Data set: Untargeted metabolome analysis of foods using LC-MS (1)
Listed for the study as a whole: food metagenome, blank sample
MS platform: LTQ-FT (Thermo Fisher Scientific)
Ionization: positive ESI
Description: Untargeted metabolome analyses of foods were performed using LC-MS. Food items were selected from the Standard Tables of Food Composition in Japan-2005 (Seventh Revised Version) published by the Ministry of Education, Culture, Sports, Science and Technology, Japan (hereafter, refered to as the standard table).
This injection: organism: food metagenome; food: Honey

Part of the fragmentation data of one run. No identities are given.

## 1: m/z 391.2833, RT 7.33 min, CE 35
peak_list:
  148.974: 100
  150.137: 32
  168.046: 39
  255.230: 7
  258.884: 10
  261.245: 26
  278.922: 52
  280.143: 63
  297.059: 19
  345.974: 20
  350.987: 30
  381.369: 18

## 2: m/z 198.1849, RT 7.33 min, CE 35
peak_list:
  66.898: 10
  80.951: 31
  95.046: 24
  97.003: 66
  100.050: 26
  107.132: 30
  110.937: 31
  120.931: 43
  125.030: 17
  135.096: 15
  156.906: 64
  177.131: 11
  180.018: 100
  181.103: 19

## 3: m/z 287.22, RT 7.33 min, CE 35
peak_list:
  199.274: 59
  223.038: 54
  241.339: 77
  245.915: 100
  252.389: 37
  269.346: 84
  270.844: 73

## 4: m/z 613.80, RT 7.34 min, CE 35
peak_list:
  342.250: 92
  441.034: 89
  484.143: 100
  595.797: 57

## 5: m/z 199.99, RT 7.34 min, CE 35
peak_list:
  158.897: 100

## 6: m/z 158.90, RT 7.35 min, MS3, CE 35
peak_list:
  96.861: 100
  114.891: 23

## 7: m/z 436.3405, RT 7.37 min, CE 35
peak_list:
  338.924: 4
  390.438: 9
  391.096: 100

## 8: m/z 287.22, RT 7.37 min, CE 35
peak_list:
  134.982: 56
  161.102: 48
  175.125: 35
  197.227: 100
  225.100: 48
  242.849: 58
  251.193: 19
  268.755: 90

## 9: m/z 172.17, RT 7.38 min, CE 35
peak_list:
  130.899: 100
  150.898: 7

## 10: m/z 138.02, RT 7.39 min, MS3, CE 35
peak_list:
  57.050: 10
  82.791: 7
  109.986: 100
  110.933: 5

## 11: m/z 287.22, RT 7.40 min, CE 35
peak_list:
  113.106: 12
  164.071: 25
  174.859: 7
  188.856: 5
  199.128: 56
  218.934: 6
  224.988: 14
  229.288: 20
  242.142: 18
  245.984: 24
  251.230: 27
  258.887: 25
  269.050: 100
  285.022: 15

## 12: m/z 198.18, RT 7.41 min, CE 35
peak_list:
  81.027: 16
  83.021: 37
  92.987: 16
  95.049: 38
  97.050: 46
  106.913: 34
  110.990: 20
  121.073: 23
  135.016: 7
  142.155: 6
  150.058: 8
  157.009: 24
  179.950: 100
  181.228: 25
